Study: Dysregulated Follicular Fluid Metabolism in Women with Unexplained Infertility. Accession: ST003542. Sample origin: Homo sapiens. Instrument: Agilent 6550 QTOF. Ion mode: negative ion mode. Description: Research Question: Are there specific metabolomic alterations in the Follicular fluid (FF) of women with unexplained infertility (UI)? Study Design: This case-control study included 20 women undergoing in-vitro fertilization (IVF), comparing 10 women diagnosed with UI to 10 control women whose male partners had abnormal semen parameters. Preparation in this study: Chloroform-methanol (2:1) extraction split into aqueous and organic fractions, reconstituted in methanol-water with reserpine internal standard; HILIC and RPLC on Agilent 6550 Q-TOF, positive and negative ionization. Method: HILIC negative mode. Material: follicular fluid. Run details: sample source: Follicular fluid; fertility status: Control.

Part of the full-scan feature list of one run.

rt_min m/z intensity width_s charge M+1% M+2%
7.26 164.9271 1.0e3 41 - - -
7.78 187.0964 1.3e3 31 - - -
7.79 129.0549 1.1e3 27 - - -
8.21 255.0864 1.1e3 20 - - -
8.28 345.0770 3.2e3 26 - - -
8.28 219.8448 2.0e3 37 - - -
8.59 220.8068 1.1e3 90 - - -
8.96 257.8164 1.5e3 100 - - -
8.98 128.0338 1.2e4 23 1 8 -
8.98 288.8755 1.0e3 19 - - -
9.03 158.8453 1.8e3 256 - - -
9.15 175.8273 1.1e3 102 - - -
9.26 255.8178 1.3e3 9 - - -
9.34 220.8060 1.2e3 60 - - -
9.59 218.8068 1.4e3 240 - - -
9.74 216.8079 1.0e3 152 - - -
9.93 257.8183 1.3e3 7 - - -
10.03 175.0404 1.6e3 33 - - -
10.34 147.0285 1.1e3 33 - - -
10.37 145.0604 1.2e3 7 - - -
10.39 263.1019 2.0e3 21 1 26 -
10.39 175.8268 1.2e3 69 - - -
10.41 255.8178 1.0e3 14 - - -
10.44 220.8064 1.3e3 79 - - -
10.59 147.0238 1.2e3 9 - - -
10.73 170.0165 9.9e2 10 - - -
11.01 249.0607 1.0e3 31 - - -
11.16 215.0553 1.1e3 20 - - -
11.16 175.8265 1.0e3 31 - - -
11.17 158.8426 1.0e3 20 - - -
11.31 538.3143 1.2e3 38 - - -
11.31 158.8463 1.2e3 19 - - -
11.36 193.0368 1.0e3 14 - - -
11.58 308.0969 1.0e3 29 - - -
11.70 564.3279 1.1e4 37 1 31 -
11.70 504.3066 3.1e3 35 1 31 -
11.73 267.0698 2.0e3 76 - - -
11.75 588.3275 4.2e3 37 1 39 19
11.77 528.3061 1.1e3 37 1 33 -
11.83 554.3005 1.0e3 39 1 36 -
11.89 255.2306 1.5e3 15 - - -
12.02 592.2998 1.6e3 42 - - -
12.04 255.2317 1.8e3 27 - - -
12.04 532.2971 1.8e3 39 - - -
12.04 418.0709 1.1e3 42 - - -
12.08 480.3074 1.9e4 38 - - -
12.08 347.2214 1.5e3 53 - - -
12.09 540.3291 6.8e4 38 1 25 5
12.09 317.0978 1.1e3 85 - - -
12.11 530.2993 5.0e3 40 1 29 -
12.13 158.8453 1.0e3 169 - - -
12.14 481.3092 4.6e3 38 - - -
12.14 145.0575 1.4e3 20 - - -
12.21 590.3435 1.8e3 35 1 50 -
12.22 127.0385 1.7e3 20 - - -
12.26 170.0167 1.3e3 220 - - -
12.28 333.0565 2.2e3 20 - - -
12.33 566.3429 8.2e3 35 1 30 -
12.33 198.8073 1.1e3 79 - - -
12.41 506.3226 2.5e3 33 1 29 -
12.41 167.8352 1.1e3 72 - - -
12.41 233.0647 1.0e3 65 - - -
12.46 125.0227 3.1e3 329 - - -
12.54 290.0870 1.0e3 23 - - -
12.56 188.0543 1.5e3 35 - - -
12.56 129.0177 1.5e3 98 - - -
12.61 464.3013 1.2e3 45 - - -
12.70 175.0403 2.7e3 112 - - -
12.70 215.0546 1.7e3 59 - - -
12.79 169.0125 1.0e4 337 - - -
12.83 239.0909 1.9e3 22 - - -
12.83 418.0732 1.4e3 74 - - -
12.83 177.0191 1.1e3 36 - - -
12.85 147.0271 3.0e3 149 - - -
13.00 215.0545 1.7e3 17 - - -
13.04 231.9304 1.1e3 43 - - -
13.06 311.2209 2.1e3 46 1 25 -
13.06 326.0293 1.6e3 215 - - -
13.14 569.3623 2.9e3 71 - - -
13.14 187.9407 9.9e2 113 - - -
13.25 126.0185 1.9e3 21 - - -
13.25 282.0388 1.1e3 51 - - -
13.30 267.0659 2.9e3 43 - - -
13.32 508.3385 2.2e3 74 - - -
13.33 144.0287 2.5e3 19 - - -
13.44 568.3590 8.5e3 68 - - -
13.46 279.2315 1.6e3 55 - - -
13.47 177.0175 1.2e3 52 - - -
13.62 231.9306 1.1e3 160 - - -
13.82 418.0727 1.5e3 36 - - -
13.82 187.9383 1.0e3 32 - - -
13.82 247.0282 1.0e3 13 - - -
13.86 345.0862 1.3e3 116 1 36 -
13.87 127.0383 1.6e3 41 - - -
13.87 190.9981 1.3e3 73 - - -
13.87 508.3344 1.2e3 17 - - -
13.87 187.9410 1.1e3 24 - - -
13.91 115.9196 1.2e3 193 - - -
13.92 235.0389 1.0e3 19 - - -
13.97 147.0268 2.5e3 92 - - -
13.98 481.2784 1.3e3 46 - - -
14.04 174.9463 1.5e3 163 - - -
14.22 546.2822 1.0e3 55 1 40 -
14.26 255.2308 1.3e3 43 1 21 -
14.30 448.3043 6.4e3 61 1 32 7
14.30 259.8133 2.5e3 85 - - -
14.36 215.0539 2.6e3 159 - - -
14.37 300.0379 1.1e3 29 - - -
14.37 233.0654 1.1e3 52 - - -
14.54 178.0492 1.3e4 36 1 13 -
14.60 133.0122 1.5e3 267 - - -
14.60 435.0817 1.1e3 53 - - -
14.61 134.0601 2.0e3 25 - - -
14.65 162.0180 1.5e3 148 - - -
14.73 196.0263 2.1e3 24 - - -
14.84 162.0180 1.1e3 7 - - -
14.95 418.0720 1.8e3 76 - - -
14.95 147.0071 1.3e3 8 - - -
14.97 193.8137 2.2e3 212 - - -
14.97 255.2316 1.5e3 50 - - -
14.97 345.0856 1.3e3 59 - - -
14.98 265.1468 1.2e3 65 - - -
15.02 373.0802 2.4e3 176 - - -
15.02 177.0192 1.6e3 110 - - -
15.03 133.0130 1.6e3 19 - - -
15.05 165.0177 1.1e3 111 - - -
15.07 345.0818 1.1e3 8 - - -
15.16 196.8103 1.0e3 120 - - -
15.18 163.0028 1.5e3 217 - - -
15.23 166.0165 8.0e3 21 1 7 -
15.34 287.0504 1.4e3 24 - - -
15.34 248.9722 1.4e3 219 - - -
15.34 255.2302 1.4e3 87 - - -
15.40 111.0124 2.1e3 28 - - -
15.42 281.2473 1.0e3 49 - - -
15.45 265.1483 1.2e3 15 - - -
15.51 511.2876 3.5e3 51 1 40 -
15.51 167.8351 1.7e3 221 - - -
15.54 223.8355 2.4e3 106 - - -
15.54 169.8325 2.3e3 265 - - -
15.54 151.9975 1.3e3 15 - - -
15.56 116.9266 1.7e3 69 - - -
15.58 133.0133 1.3e3 23 - - -
15.58 220.8446 1.0e3 97 - - -
15.59 152.0011 1.7e3 26 - - -
15.71 167.8327 1.3e3 23 - - -
15.71 163.0004 1.2e3 12 - - -
15.73 163.0032 1.5e3 23 - - -
15.73 177.0165 1.4e3 32 - - -
15.74 190.9986 1.3e3 72 - - -
15.78 139.0050 1.7e3 27 - - -
15.78 194.9042 1.6e3 117 - - -
15.78 147.0080 1.4e3 34 - - -
15.78 311.1676 1.0e3 39 - - -
15.81 265.1461 1.3e3 70 - - -
15.90 417.0700 5.8e3 250 1 30 -
15.92 373.0805 2.7e3 54 - - -
15.92 111.0074 1.5e3 45 - - -
15.92 177.0182 1.5e3 61 - - -
15.97 174.0388 3.4e3 132 - - -
16.03 281.2475 1.2e3 46 - - -
16.08 217.8491 1.1e3 79 - - -
16.10 154.9982 1.0e3 25 - - -
16.15 162.0184 1.4e3 96 - - -
16.19 125.0233 2.0e3 15 - - -
16.19 133.0113 1.2e3 42 - - -
16.22 223.8345 2.1e3 30 - - -
16.22 163.0028 1.2e3 23 - - -
16.28 135.8941 1.0e3 33 - - -
16.29 155.8640 3.9e3 186 - - -
16.31 136.8904 2.1e3 82 - - -
16.33 124.9904 5.4e4 16 1 3 5
16.33 106.9794 1.9e3 16 - - -
16.36 153.8671 5.7e3 183 - - -
16.36 248.9739 1.1e3 65 - - -
16.40 134.8935 6.3e3 90 - - -
16.40 249.0370 1.1e3 68 - - -
16.50 245.0915 1.7e4 40 1 15 -
16.50 203.0804 1.6e3 21 - - -
16.56 196.8754 2.4e3 15 - - -
16.58 158.9771 4.1e3 23 1 17 20
16.58 114.9876 1.6e3 27 - - -
16.58 198.8728 1.0e3 13 - - -
16.63 256.8205 2.9e3 30 - - -
16.67 219.8442 5.1e4 30 - - -
16.67 255.8208 3.8e4 30 - - -
16.67 184.8750 4.5e3 33 - - -
16.67 220.8435 4.1e3 30 - - -
16.67 371.9040 1.6e3 21 - - -
16.67 335.9275 1.4e3 27 - - -
16.67 201.8336 1.4e3 33 - - -
16.71 257.8177 3.7e4 30 - - -
16.71 221.8411 3.3e4 30 - - -
16.71 222.8407 2.4e3 30 - - -
16.71 373.9007 1.7e3 23 - - -
16.72 258.8179 3.0e3 34 - - -
16.72 217.8481 3.0e3 25 - - -
16.72 186.8716 1.9e3 36 - - -
16.74 259.8145 1.2e4 30 1 6 14
16.74 223.8382 5.7e3 33 1 10 -
